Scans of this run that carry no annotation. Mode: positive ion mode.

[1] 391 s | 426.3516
424.3425 49,
424.2791 37,
422.3083 27,
415.8141 21,
404.7648 16,
387.1773 17,
374.2336 16,
373.2311 37,
367.2890 24,
363.2167 19,
360.0207 16,
359.2092 30,
356.2181 16,
355.2172 64,
337.2144 39,
331.2212 30,
303.1580 15,
298.2068 21,
297.2154 30,
246.9188 15,
231.2163 15,
169.0597 17,
168.1967 26,
167.1078 15,
165.0942 16,
133.0901 29,
128.0417 28,
85.0310 100

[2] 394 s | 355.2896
355.2854 100,
353.2669 7,
332.2657 4,
331.2973 5,
314.2924 12,
313.2964 4,
299.2544 3,
297.2831 5,
287.0846 3,
275.1558 3,
264.1966 4,
258.1484 5,
253.1578 3,
253.1092 6,
233.0468 6,
199.0729 4,
192.9645 3,
190.9627 5,
184.0741 4,
176.1591 5,
172.9530 4,
161.9663 5,
137.1293 5,
109.1007 4,
85.1034 5

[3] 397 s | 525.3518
525.3509 100,
522.3110 5,
521.4355 6,
509.3972 6,
508.3023 10,
504.3431 7,
491.2827 5,
421.2664 8,
386.8849 7,
383.3776 5,
354.3018 10,
342.3118 10,
341.3065 57,
339.3037 8,
338.0101 5,
299.2756 5,
270.8816 7,
270.0580 5,
233.1729 5,
227.1181 5,
187.0606 7,
184.0751 32,
173.0254 7,
155.0118 9,
133.0868 5,
106.1117 6,
105.1108 6,
104.1035 7

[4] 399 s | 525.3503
522.4000 11,
522.3444 15,
507.3928 8,
465.3749 8,
464.0613 9,
421.2690 20,
409.6862 12,
405.2142 12,
401.4171 11,
383.3672 17,
372.2844 12,
341.3043 100,
339.2993 19,
331.6992 9,
328.1987 9,
327.1907 12,
283.1736 13,
283.0167 10,
243.0619 13,
227.1166 12,
194.9354 9,
184.0751 34,
183.2126 11,
177.1069 11,
176.0350 10,
174.0348 9,
147.1139 9,
81.0335 11

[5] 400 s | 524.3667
524.3707 55,
522.3655 12,
522.3032 11,
509.4023 19,
508.3067 19,
474.9350 8,
465.2257 8,
421.2716 14,
354.3068 17,
342.3033 27,
341.3072 52,
339.2882 13,
327.2041 61,
296.3565 8,
291.0915 8,
246.0991 8,
235.9673 8,
184.0731 100,
161.1375 8,
155.0128 9,
142.0280 19,
141.1654 8,
140.0792 7,
133.0872 19,
106.0456 15,
104.0880 8,
89.0623 19,
88.0359 8

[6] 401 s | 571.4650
571.4684 29,
569.3412 14,
568.8204 15,
556.2872 15,
550.3657 13,
532.3552 50,
531.8237 13,
527.6664 16,
519.1123 14,
464.6947 16,
455.7275 21,
410.7965 19,
372.2355 16,
371.2319 89,
363.2894 15,
329.9829 14,
314.2710 26,
313.2741 48,
311.1727 16,
281.0127 15,
224.1102 15,
200.1469 23,
197.1417 27,
177.1115 32,
164.0075 15,
133.0856 100,
120.9688 19,
89.0601 35

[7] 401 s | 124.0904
124.0876 100,
116.9719 4,
100.0279 5,
96.0447 6,
83.0564 4

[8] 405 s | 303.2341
303.2349 100,
301.2149 6,
300.9951 5,
291.8320 6,
291.1512 5,
285.2137 8,
281.0048 5,
274.2573 5,
243.2095 4,
225.0216 5,
221.1599 7,
219.1438 8,
211.1591 5,
189.1642 9,
187.1140 7,
180.1114 5,
178.9960 5,
161.1368 6,
157.1075 5,
149.0970 5,
123.1186 10,
122.0216 4,
121.1017 5,
109.1003 7,
105.0754 8,
95.0878 5,
91.0544 5,
88.0447 5

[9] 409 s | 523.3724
523.3688 47,
521.4037 2,
521.2641 5,
520.3296 3,
520.2656 8,
515.4104 2,
506.3574 3,
465.3833 2,
438.4223 3,
421.2759 5,
386.7995 2,
383.3500 3,
341.3069 13,
339.3002 3,
325.0222 3,
303.8171 3,
275.1920 4,
274.1869 23,
274.1317 2,
273.1810 100,
267.2669 3,
185.0749 3,
184.0738 99,
151.1461 3,
142.0293 2,
125.0008 6,
106.0503 5

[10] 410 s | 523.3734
523.3711 32,
520.2682 9,
507.3725 2,
479.3500 2,
421.2629 3,
417.8201 2,
341.3019 5,
337.2056 3,
274.1854 18,
273.2378 2,
273.1807 100,
190.0572 2,
185.0738 3,
184.0751 69,
166.0442 3,
135.1202 3,
125.0011 3,
106.0505 2

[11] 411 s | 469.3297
469.3272 100,
467.5404 7,
467.3275 6,
467.2892 8,
467.2277 7,
466.4038 9,
449.3201 6,
424.3182 10,
412.2224 9,
399.3065 9,
369.2823 10,
334.1696 6,
329.1039 17,
303.1832 15,
300.2669 7,
299.2415 9,
294.3178 8,
256.2049 7,
238.8004 7,
203.8905 7,
198.0555 6,
168.0256 6,
166.1078 7,
159.0852 8,
158.0228 8,
124.0826 11,
90.9756 7,
84.0450 11

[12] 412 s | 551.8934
550.2867 52,
544.8781 56,
543.8871 58,
540.7558 54,
535.5444 46,
529.3603 54,
516.3256 54,
350.2924 62,
344.2043 46,
337.1727 58,
323.2013 83,
318.1577 77,
299.2523 58,
283.0931 56,
276.2435 54,
273.1869 85,
244.1707 58,
223.2111 56,
215.1465 44,
204.0045 44,
202.1266 48,
202.0284 79,
198.9741 65,
191.0583 54,
185.9965 94,
184.0788 100,
163.1150 56,
157.1123 85

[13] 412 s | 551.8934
549.8636 54,
549.3810 56,
549.3182 87,
528.3538 77,
463.2307 82,
435.1180 100,
429.2832 85,
421.1055 54,
392.9933 64,
369.3471 51,
367.0662 51,
337.1805 56,
329.1816 62,
310.6706 85,
308.2097 72,
302.7061 72,
275.1538 59,
270.3177 54,
267.1593 51,
253.1991 51,
233.1803 85,
203.0389 51,
193.1493 82,
186.1284 51,
144.0498 67,
130.0650 54,
124.9357 100,
99.0805 69

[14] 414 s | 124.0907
124.0880 100,
83.0598 3,
82.0126 2

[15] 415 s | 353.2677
353.2656 100,
351.2939 6,
351.2661 6,
350.6537 4,
334.1274 5,
331.3091 15,
311.0576 3,
303.1837 7,
295.2834 3,
282.1466 4,
264.2704 9,
250.0102 5,
245.0859 4,
239.2380 3,
234.0726 4,
231.1461 5,
225.1094 3,
223.0522 7,
205.1254 4,
203.1345 4,
184.0747 14,
158.9981 4,
147.1095 3,
147.0892 5,
131.0896 8,
130.9989 4,
124.9747 4,
120.0812 3

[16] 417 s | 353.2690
353.2660 100,
351.2076 11,
349.3212 5,
337.2164 9,
336.3586 7,
333.2410 9,
331.3073 11,
329.1605 9,
329.1224 10,
324.6898 6,
317.2242 7,
313.1198 6,
311.2980 11,
311.1965 25,
303.1888 7,
301.1859 16,
295.1730 13,
291.1367 5,
265.2679 7,
264.2681 8,
235.0703 8,
229.9174 7,
228.0434 7,
204.8691 7,
184.0742 20,
147.0796 22,
141.1678 9,
124.1243 10

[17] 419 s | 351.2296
351.2304 100,
349.2804 5,
349.2410 6,
349.1803 11,
332.1583 5,
331.3025 10,
331.0976 5,
330.2261 8,
311.1526 5,
303.1866 4,
293.1154 5,
281.1241 6,
223.0832 5,
201.1711 5,
184.0747 9,
149.0618 5,
131.0023 9,
99.0599 7

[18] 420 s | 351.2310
351.2302 100,
349.3333 2,
349.2376 2,
348.9744 3,
332.2120 4,
331.2197 9,
313.2097 6,
294.0496 2,
291.1343 3,
289.1772 3,
268.0887 3,
267.0871 4,
264.2749 3,
249.0826 4,
248.0837 3,
241.0984 3,
234.1468 3,
221.1577 7,
203.8033 4,
198.9989 3,
175.0331 4,
174.0515 2,
169.0946 3,
167.1317 3,
141.0650 3,
137.1291 3,
110.1051 2,
109.1045 6

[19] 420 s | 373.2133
373.2103 100,
371.1741 6,
355.2936 5,
350.7610 7,
350.2483 10,
344.3307 7,
327.2096 7,
314.2074 7,
311.2035 6,
236.9105 12,
224.1176 8,
215.1745 7,
201.1418 7,
195.1061 8,
166.0743 9,
149.0983 8,
127.1186 8,
125.0016 6,
112.0293 10,
108.0931 7

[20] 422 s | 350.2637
350.2591 100,
348.1822 14,
333.2832 16,
331.2904 15,
331.2577 15,
331.2204 40,
330.2536 14,
315.8748 15,
314.2565 14,
313.2757 38,
306.2648 18,
295.1878 20,
277.1158 15,
263.1350 14,
246.2350 14,
240.2413 14,
239.2403 37,
231.1112 18,
223.0201 18,
184.0661 18,
149.0112 21,
133.0107 25,
131.0025 34,
112.0294 31,
101.0604 15,
95.0851 13,
85.1015 15,
83.0914 31

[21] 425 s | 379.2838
379.2825 100,
377.2622 10,
377.1937 5,
377.1430 4,
361.2075 5,
357.2231 7,
345.2771 7,
343.1862 10,
315.1486 4,
279.9301 4,
275.1317 7,
253.1055 7,
223.1036 6,
211.1490 7,
129.0511 6,
118.9209 7,
115.0768 14

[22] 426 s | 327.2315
327.2294 100,
325.3188 5,
325.2717 17,
311.1848 4,
307.2377 6,
286.7114 5,
281.2818 10,
273.2570 5,
263.0442 5,
163.0941 4,
160.1237 4,
133.0835 7,
123.1176 10,
117.0347 4,
85.0279 8

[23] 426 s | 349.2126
349.2158 100,
337.2614 10,
333.2669 8,
305.2365 10,
289.2214 8,
286.1830 6,
285.1694 8,
266.2714 7,
253.2109 8,
231.1286 7,
223.1085 9,
165.0889 11,
151.1047 10,
80.0591 8

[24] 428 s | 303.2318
303.2287 100,
301.1371 3,
271.3256 3,
261.8735 2,
251.1716 3,
240.2267 3,
189.1243 3,
177.1005 2,
168.0886 4,
149.0966 3,
127.0796 3,
81.0678 2

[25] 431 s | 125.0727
123.0789 42,
115.9585 34,
107.0611 100,
84.9608 42

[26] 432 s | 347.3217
345.2074 49,
298.9153 59,
293.2092 95,
293.1681 51,
291.1214 54,
289.1833 54,
286.1373 49,
220.9953 59,
218.9237 62,
179.1407 97,
159.0937 77,
141.0997 100,
133.0854 41,
124.1200 51,
90.9730 85

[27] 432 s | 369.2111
369.2106 100,
367.3351 35,
360.2586 51,
344.0378 38,
342.1622 44,
329.2162 80,
328.8964 42,
315.1622 36,
286.7479 47,
279.2306 33,
236.2428 47,
215.1763 44,
215.1163 49,
197.0860 51,
194.0589 42,
167.0899 51,
164.0807 45,
161.1334 29,
154.0318 51,
135.1154 45,
124.0740 44,
121.1033 51,
107.0870 36,
95.0851 49,
81.0587 51

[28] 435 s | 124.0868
124.0883 100,
99.9479 1

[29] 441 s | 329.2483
329.2448 100,
313.2523 7,
305.0183 7,
296.3326 7,
289.2127 17,
265.7635 12,
243.1820 5,
240.9362 6,
233.0057 10,
231.2106 6,
230.2213 7,
219.1445 9,
205.1250 11,
185.1167 6,
183.0622 6,
175.1178 8,
173.1326 7,
138.0863 7,
119.0860 6

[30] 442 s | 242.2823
242.2860 100,
220.0920 6,
200.1285 8,
166.9832 6,
130.9707 8,
124.0454 12,
85.1017 11,
84.0793 11

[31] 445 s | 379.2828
379.2860 100,
377.3470 14,
377.2659 5,
377.2094 9,
377.1798 6,
361.1501 8,
347.1354 5,
331.2184 17,
331.1793 6,
322.6582 8,
319.2181 5,
313.1992 13,
305.2306 6,
254.0954 8,
249.0538 6,
232.2680 7,
221.1559 8,
195.1274 7,
195.0951 6,
184.0772 12,
177.0497 8,
166.1586 8,
128.9554 7,
123.0793 6,
118.0881 5,
80.9475 6

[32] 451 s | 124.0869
124.0875 100,
107.0607 2

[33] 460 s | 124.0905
124.0878 100,
116.9724 2,
116.9362 2,
107.0613 2,
83.0626 7,
80.0430 2

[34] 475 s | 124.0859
124.0874 100,
116.9719 3,
115.9634 2,
84.0417 2,
83.0657 2

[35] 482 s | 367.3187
367.3172 100,
365.2993 2,
365.2551 2,
365.1909 1,
365.1367 13,
348.1835 3,
331.7675 3,
329.2382 1,
320.8615 2,
285.2419 2,
277.1778 2,
252.8779 1,
247.0268 1,
244.0927 1,
236.2342 1,
222.1228 2,
197.0742 1,
182.0116 2,
135.0795 1,
133.0705 2,
95.0879 2

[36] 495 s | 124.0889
124.0872 100,
116.9708 1,
107.0619 1,
84.0477 2

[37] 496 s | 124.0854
124.0874 100,
115.9644 1,
107.0601 1,
84.0674 1,
83.0562 4,
77.8881 1

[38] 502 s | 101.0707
101.0706 100,
88.9977 7

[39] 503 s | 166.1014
149.0840 5,
148.0848 8,
133.9733 8,
125.0702 5,
124.0871 100,
120.0809 5

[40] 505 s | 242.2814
242.2828 100,
230.9345 6,
184.8884 11,
177.9733 5,
174.0187 5,
173.0968 4,
158.0048 5,
116.9758 4,
90.9812 5

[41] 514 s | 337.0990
335.2968 63,
335.2072 67,
321.3118 60,
306.8779 83,
296.1622 70,
293.1044 60,
257.0727 100,
254.2513 53,
222.0832 67,
207.0568 77,
193.1027 57,
185.1934 70,
129.0907 80,
121.1017 73,
80.9505 70

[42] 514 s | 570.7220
570.7229 100,
568.5616 55,
562.6478 9,
559.2141 11,
524.7910 11,
457.1677 9,
449.7099 9,
429.2833 9,
352.8021 8,
342.8096 8,
334.9001 9,
317.8807 9,
313.2773 10,
313.1880 8,
302.2151 9,
291.2206 15,
284.8215 11,
284.2963 14,
282.2780 21,
187.1264 9,
186.1354 11,
175.1361 18,
168.0020 14,
135.1211 10,
129.9879 8,
121.1155 8,
117.0859 9,
90.9794 24

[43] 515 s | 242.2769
233.9028 65,
226.1847 100,
224.0940 88,
202.8952 65,
201.1046 62,
184.8882 69,
139.1077 77,
121.0436 73,
116.9680 81

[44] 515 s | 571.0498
571.0550 100,
568.5604 19,
551.7109 7,
537.2812 7,
515.3374 5,
481.6874 5,
454.0932 6,
447.2892 7,
329.1795 5,
327.2719 6,
311.2898 7,
300.2846 6,
294.9098 6,
293.1512 6,
291.2172 9,
285.2532 6,
267.1774 7,
226.9522 6,
219.9012 5,
200.9471 6,
186.1257 7,
184.8911 14,
162.1179 10,
140.0686 7,
125.0961 6,
123.0179 7,
99.0809 6,
81.0312 16

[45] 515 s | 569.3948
567.5552 84,
567.3356 51,
567.2087 75,
566.6048 82,
566.5402 89,
566.4449 53,
549.5375 100,
450.0245 47,
361.2516 65,
360.1508 67,
352.7806 56,
300.2884 62,
289.1004 55,
285.2982 51,
283.2868 49,
281.2661 71,
252.2782 65,
247.8303 55,
215.1500 49,
200.9479 45,
198.1241 45,
190.8980 53,
184.8931 64,
140.0686 55,
135.1154 58,
118.0979 55,
117.0812 51,
108.9928 55

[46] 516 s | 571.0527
571.0568 100,
569.4443 5,
568.5697 13,
568.4653 4,
551.3776 3,
532.3427 3,
523.2418 3,
510.1258 3,
446.7349 3,
401.0133 3,
362.8833 3,
346.2591 3,
342.7221 4,
302.7075 2,
302.1977 4,
300.2891 5,
284.2978 3,
282.2814 3,
244.1676 6,
243.1557 3,
233.1833 8,
186.1241 4,
179.1447 2,
175.1340 3,
132.9636 2,
117.0916 6,
81.0339 4

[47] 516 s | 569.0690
566.5444 100,
496.3356 43,
473.8873 39,
472.2812 29,
448.3036 29,
368.2516 33,
310.3111 26,
302.2207 43,
298.2827 32,
294.8745 27,
293.1855 44,
286.8712 30,
283.2853 34,
282.2993 30,
282.2734 59,
273.1634 35,
244.1516 28,
235.0106 34,
229.1489 37,
219.0022 26,
215.1459 39,
184.8896 29,
159.9664 29,
146.0463 33,
141.9652 27,
117.0964 57,
84.0904 34,
80.9497 29

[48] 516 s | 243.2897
243.2894 100,
216.1154 55,
202.1510 60,
187.1256 28,
185.9002 42,
175.9386 33,
162.9091 30,
136.9882 24,
86.1073 28

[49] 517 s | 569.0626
566.5577 74,
505.2356 51,
491.2146 36,
351.7268 38,
331.2305 44,
306.9656 31,
305.8765 32,
302.7118 41,
286.8136 37,
283.2906 54,
282.2797 46,
273.1789 56,
215.1416 60,
208.9211 31,
200.9548 35,
186.1262 96,
184.8868 37,
119.0855 53,
117.0908 100

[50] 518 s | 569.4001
567.5694 27,
567.3723 24,
566.5878 31,
566.5441 53,
566.1845 36,
566.0201 22,
562.3605 24,
525.0326 35,
522.7906 27,
474.4079 23,
439.4730 24,
438.2932 23,
310.3098 24,
302.2111 28,
291.2222 28,
282.2799 24,
266.2871 23,
259.2496 24,
244.1684 100,
226.9619 27,
215.1445 23,
186.1202 34,
184.8898 59,
175.1358 38,
99.0409 38,
82.0381 24

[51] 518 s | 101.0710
101.0701 100,
98.0059 5

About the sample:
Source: Homo sapiens
Mass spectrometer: impact
Study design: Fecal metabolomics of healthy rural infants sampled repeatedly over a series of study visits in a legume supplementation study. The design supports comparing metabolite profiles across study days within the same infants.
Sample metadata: extract: ethanol-water (9:1); time: day 0; clinical group: healthy; method: C18 reverse phase, ESI positive, Maxis Impact HD; material: feces
Data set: Malawi Legume Study
